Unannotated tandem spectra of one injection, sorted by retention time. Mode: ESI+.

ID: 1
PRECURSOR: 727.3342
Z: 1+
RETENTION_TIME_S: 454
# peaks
465.2221,100 602.2491,99 312.1528,58 601.2413,56 84.0819,55
466.2296,53 311.1450,52 337.1246,35 338.1323,31 420.2005,27
437.2267,18 295.1264,18 319.1143,13 294.1182,12 421.2079,11
129.1041,9 127.0886,8 320.1213,8 350.1328,7 321.1068,6
137.0249,6 430.1819,5 263.1080,4 293.1353,4 276.0711,4
448.1977,4 128.0713,4 292.1009,4 263.1444,3 291.1008,3
277.0698,3 311.1017,3 86.0970,3 132.0672,3 136.1118,3
302.0846,3

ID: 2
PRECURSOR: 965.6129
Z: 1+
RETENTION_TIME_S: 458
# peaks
412.2847,100 430.2949,47 337.2521,40 464.2818,24 448.3051,15
319.2418,15 466.3153,12 209.1322,5 227.1429,5 158.0809,4
213.1636,4 199.1479,2 227.1793,2 339.2677,2

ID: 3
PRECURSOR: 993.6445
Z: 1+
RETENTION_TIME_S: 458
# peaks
440.3156,100 494.3464,51 476.3363,39 458.3255,37 337.2523,26
319.2423,8 104.0704,8 186.1123,7 209.1320,4 464.2818,3
213.1643,3 458.3938,3 227.1432,2 424.1357,2 440.2447,2
440.3868,2 199.1468,2

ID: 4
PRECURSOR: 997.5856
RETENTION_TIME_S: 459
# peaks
464.2826,100 462.2671,79 480.2774,24 337.2524,15 126.0216,12
339.2683,9 208.0636,9 482.2930,8 201.1636,5 319.2421,5
215.1792,4 498.2870,4 321.2578,4 161.1322,2 213.1636,2
241.1951,2 288.1267,2 175.1479,2

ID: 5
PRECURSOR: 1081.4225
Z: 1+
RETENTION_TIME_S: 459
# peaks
424.1365,100 541.2137,65 244.0826,44 341.0989,43 272.0779,35
206.1177,24 313.1042,23 180.1384,20 285.1096,18 178.1227,15
173.0090,14 240.1055,12 278.1142,11 212.1106,11 396.1417,9
107.0492,8 406.1266,5 146.0092,5 153.0658,4 172.0249,4
310.0859,4 185.0379,4 302.1174,4 214.0357,4 141.0368,3
201.1232,3 155.1180,3 207.1129,3 139.0213,3 239.0856,3
111.0263,3 128.0527,2 145.0140,2 250.1190,2 442.1464,2

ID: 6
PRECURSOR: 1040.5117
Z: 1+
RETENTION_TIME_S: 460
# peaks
424.1363,100 541.2131,74 341.0989,47 244.0831,44 272.0782,34
206.1181,20 313.1045,19 180.1388,16 285.1098,15 178.1232,13
173.0095,12 278.1144,11 240.1058,10 212.1110,9 396.1416,8
107.0495,7 310.0860,5 302.1172,5 146.0098,4 153.0665,4
185.0388,4 139.0218,3 951.5244,3 201.1236,3 172.0255,3
126.1284,3 406.1256,3 250.1189,3 141.0372,3 207.1130,3
155.1184,2 128.0533,2 210.0951,2 442.1485,2 111.0267,2
214.0360,2

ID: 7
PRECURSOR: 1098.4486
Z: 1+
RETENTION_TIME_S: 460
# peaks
541.2141,100 424.1367,85 341.0989,40 244.0826,36 272.0779,30
206.1178,20 313.1043,17 285.1095,14 180.1384,11 178.1226,10
240.1054,10 173.0090,10 212.1105,9 278.1141,9 396.1411,8
107.0490,5 146.0093,4 310.0854,4 557.2198,4 172.0249,4
153.0657,3 406.1267,3 302.1173,3 185.0381,3 201.1231,3
207.1129,3 155.1174,3 1098.4332,3 442.1474,2 214.0359,2
139.0214,2 558.2249,2 141.0364,2 535.2052,2

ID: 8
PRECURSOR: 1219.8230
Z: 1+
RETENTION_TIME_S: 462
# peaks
353.2473,100 389.2695,51 354.2507,50 371.2585,47 335.2370,36
390.2731,27 372.2619,24 271.1696,19 336.2401,17 317.2266,11
245.1539,9 253.1587,9 272.1732,8 814.5539,5 318.2303,5
235.1485,5 285.1855,4 297.1853,4 227.1431,4 246.1571,3
311.2008,3 813.5516,3 209.1327,2 254.1623,2 796.5392,2

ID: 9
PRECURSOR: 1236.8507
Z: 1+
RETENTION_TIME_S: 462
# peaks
353.2471,100 389.2694,62 354.2506,49 371.2584,45 424.3063,43
390.2730,31 335.2367,31 372.2618,22 425.3100,20 336.2402,17
271.1695,16 814.5531,9 317.2264,8 245.1536,7 272.1729,6
813.5497,4 253.1585,4 318.2297,4 235.1480,3 297.1853,2
227.1431,2 796.5432,2 407.2802,2 311.2005,2

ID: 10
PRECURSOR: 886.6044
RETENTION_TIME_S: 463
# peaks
426.3007,100 444.3109,44 337.2524,41 462.3211,18 319.2421,15
480.3312,9 209.1322,6 535.2034,6 227.1430,5 172.0968,5
353.2470,5 213.1636,4 517.1931,4 335.2366,3 199.1482,3
227.1800,2

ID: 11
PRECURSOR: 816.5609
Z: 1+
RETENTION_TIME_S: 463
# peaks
354.2521,100 355.2557,79 353.2485,56 336.2412,45 372.2629,44
373.2669,38 356.2594,35 337.2449,31 390.2741,29 371.2595,25
272.1739,25 335.2379,24 391.2773,24 271.1704,19 389.2707,17
374.2707,16 318.2310,15 338.2483,13 392.2797,12 246.1574,12
273.1767,11 245.1539,11 254.1627,10 317.2273,10 319.2345,9
236.1527,8 253.1592,8 235.1490,7 227.1432,6 255.1667,6
298.1892,6 228.1473,4 247.1607,4 210.1363,4 226.1682,4
237.1552,4

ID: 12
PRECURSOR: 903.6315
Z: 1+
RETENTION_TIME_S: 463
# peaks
426.3007,100 444.3110,76 480.3313,60 462.3211,37 337.2523,31
319.2421,13 209.1321,5 227.1432,4 280.1467,3 172.0971,3
355.2625,3 213.1635,3 241.1946,2 444.2388,2

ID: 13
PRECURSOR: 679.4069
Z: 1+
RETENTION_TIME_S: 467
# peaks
543.3896,100 407.3743,77 679.4050,61 84.0803,16 208.2055,6
260.1069,5 261.1098,4 129.1016,4 220.0963,4 86.0959,3
191.1792,3 591.3616,2 587.2280,2

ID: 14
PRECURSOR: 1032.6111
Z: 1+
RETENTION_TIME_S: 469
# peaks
464.2824,100 465.2858,97 482.2925,14 501.3069,14 483.2962,14
500.3034,12 339.2684,12 340.2714,9 126.0215,8 518.1996,6
321.2575,4 215.1788,4 322.2609,3 536.2099,3 208.0633,3
382.2053,3 516.2349,3 354.1738,2

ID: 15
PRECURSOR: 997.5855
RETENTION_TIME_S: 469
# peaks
464.2822,100 480.2768,30 337.2524,11 482.2932,11 462.2655,10
355.2624,9 339.2678,9 498.2885,9 126.0215,9 427.3036,6
426.3006,5 500.3040,5 444.3099,5 445.3165,4 321.2581,4
465.2856,3 462.3286,3 319.2438,3 338.2542,2 208.0635,2
215.1787,2 481.3369,2 309.2569,2 466.5725,2 211.1474,2

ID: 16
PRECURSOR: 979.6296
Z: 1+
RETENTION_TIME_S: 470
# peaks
426.3002,100 444.3103,45 337.2520,43 464.2819,29 462.3206,26
319.2416,16 480.3308,11 209.1322,5 172.0964,5 227.1427,4
339.2680,4 213.1635,4 482.2923,3 227.1790,2 199.1478,2

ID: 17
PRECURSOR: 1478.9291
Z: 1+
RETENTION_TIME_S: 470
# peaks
426.3010,100 464.2824,79 427.3040,51 444.3109,48 462.3211,44
480.3312,40 337.2524,37 465.2858,36 445.3144,26 463.3245,22
481.3345,19 500.3030,16 338.2562,14 319.2422,13 482.2928,12
339.2678,8 501.3069,7 320.2451,5 483.2969,5 172.0970,4
126.0217,4 980.6243,4 227.1434,4 209.1322,4 213.1642,4
215.1795,3 321.2560,3 340.2714,3 229.1593,3 211.1482,2
227.1791,2 979.6252,2

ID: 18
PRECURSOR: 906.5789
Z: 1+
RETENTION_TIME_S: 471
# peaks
464.2830,100 482.2934,11 339.2685,11 500.3039,7 126.0218,5
321.2582,4 215.1796,3 208.0642,2 354.1731,2

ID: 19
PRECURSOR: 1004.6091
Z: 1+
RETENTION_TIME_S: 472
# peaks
466.2839,100 467.2851,93 465.2858,59 468.2864,42 464.2827,28
340.2713,18 469.2875,17 339.2681,13 485.2958,10 484.2945,10
341.2750,10 128.0174,9 126.0216,9 322.2613,7 483.2958,6
503.3065,6 502.3064,6 321.2579,5 215.1788,5 342.2779,4
486.2978,4 216.1829,4 323.2639,3 208.0637,3 229.1580,3
135.1164,3 482.2921,3 356.1748,3 504.3070,3 210.0599,3
501.3062,3 230.1618,3 161.1322,2 229.1946,2 487.2939,2

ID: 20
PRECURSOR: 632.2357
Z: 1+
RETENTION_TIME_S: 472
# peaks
137.0227,100 496.2189,96 351.0973,77 380.1245,57 451.1982,29
632.2350,27 84.0802,26 465.2862,25 368.1240,23 215.0811,22
325.1182,14 297.0510,13 360.2030,13 615.2094,8 315.0609,7
342.1451,7 434.1710,6 232.1077,6 464.2832,6 128.0698,5
127.0859,5 350.1134,5 340.2709,5 244.1072,5 478.2087,4
291.0976,4 315.1808,3 126.0214,3 479.1920,3 161.0340,3
226.1544,3 263.1022,3 189.1015,3 86.0958,3 129.1018,3
136.0385,2

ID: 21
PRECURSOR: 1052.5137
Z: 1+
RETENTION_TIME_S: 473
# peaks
517.2003,100 535.2104,52 1016.5010,10 1034.5128,9 1052.5234,8
998.4907,6 502.1764,5 515.1870,5 518.2065,4 533.1973,2

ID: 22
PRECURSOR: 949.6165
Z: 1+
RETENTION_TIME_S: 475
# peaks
464.2823,100 414.3006,88 339.2681,27 432.3108,19 321.2577,13
465.2858,11 466.2837,11 482.2928,9 126.0216,7 215.1792,7
500.3030,5 201.1636,4 229.1951,4 158.0808,3 243.2104,3
229.1585,3 208.0638,3 135.1164,2 175.1480,2 243.1743,2
147.1164,2 161.1323,2 149.1319,2

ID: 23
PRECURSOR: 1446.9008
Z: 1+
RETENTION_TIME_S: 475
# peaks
464.2827,100 500.3036,18 482.2928,16 339.2684,9 126.0218,4
465.2849,3 464.3600,3 215.1802,3 999.5894,2

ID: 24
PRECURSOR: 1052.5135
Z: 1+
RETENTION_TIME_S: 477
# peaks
518.2001,100 517.1951,42 536.2091,30 535.2049,23 1017.4969,11
981.4796,9 1035.5066,9 999.4857,6 516.1863,5 554.2238,3
502.1712,2

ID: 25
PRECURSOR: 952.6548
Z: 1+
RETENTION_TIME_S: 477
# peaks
464.2825,100 482.2932,12 339.2681,10 500.3035,8 126.0216,5
321.2573,4 429.3002,3 466.2838,3 465.2873,2 215.1790,2
208.0637,2

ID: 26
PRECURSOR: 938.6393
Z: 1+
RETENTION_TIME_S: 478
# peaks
464.2825,100 482.2925,13 339.2682,11 500.3036,7 126.0215,5
429.3003,5 447.3112,4 321.2568,4 215.1791,2 208.0641,2

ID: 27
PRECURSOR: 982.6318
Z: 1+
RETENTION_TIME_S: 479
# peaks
464.2827,100 429.3006,14 447.3109,11 482.2932,11 339.2685,11
500.3031,7 126.0217,5 321.2581,5 337.2527,4 215.1796,3
208.0639,2

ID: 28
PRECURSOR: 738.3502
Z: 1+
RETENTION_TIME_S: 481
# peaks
448.2686,100 487.2667,24 377.1937,23 262.1152,20 623.2864,19
333.1902,19 84.0820,15 602.3655,15 128.0727,12 474.2500,9
316.1635,7 127.0886,7 431.2411,6 263.1066,5 137.0255,5
136.0415,5 331.1888,5 403.1741,4 456.2315,4 402.2600,4
448.1944,4 291.1028,4 466.3607,3 294.2458,3 333.1405,3
558.3529,3 353.2355,3 129.1029,3 86.0972,2 229.1572,2
332.1879,2 100.0768,2 556.3377,2

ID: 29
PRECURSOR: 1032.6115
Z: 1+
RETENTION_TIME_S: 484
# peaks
464.2848,100 500.3042,14 482.2951,14 399.3282,12 339.2695,11
381.3177,8 417.3390,6 470.3857,6 126.0220,5 479.2842,5
429.3025,4 321.2589,3 497.2956,3 215.1800,3 447.3116,3
208.0643,2

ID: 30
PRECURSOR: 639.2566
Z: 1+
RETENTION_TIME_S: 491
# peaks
144.0439,100 486.2105,58 387.1453,27 350.1943,24 503.2394,22
358.1182,22 84.0804,21 487.2181,13 458.2182,12 222.0999,9
215.0811,7 375.1449,7 639.2582,7 351.2019,5 305.1735,5
206.0810,5 304.0713,4 349.1660,4 137.0230,4 304.1655,4
205.0727,3 196.1202,3 360.2032,3 332.1382,3 129.1017,3
468.2021,3 469.1863,2 321.1911,2 235.1074,2 234.0990,2
441.1918,2 128.0702,2 315.1804,2

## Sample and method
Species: Burkholderia
MS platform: Orbitrap ID-X
Study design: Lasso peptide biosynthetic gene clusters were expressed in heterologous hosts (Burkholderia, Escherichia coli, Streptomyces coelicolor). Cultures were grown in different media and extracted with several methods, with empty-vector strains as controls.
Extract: butanol
Medium: 2S4G
Method: Orbitrap ID-X LC-MS/MS
Dataset: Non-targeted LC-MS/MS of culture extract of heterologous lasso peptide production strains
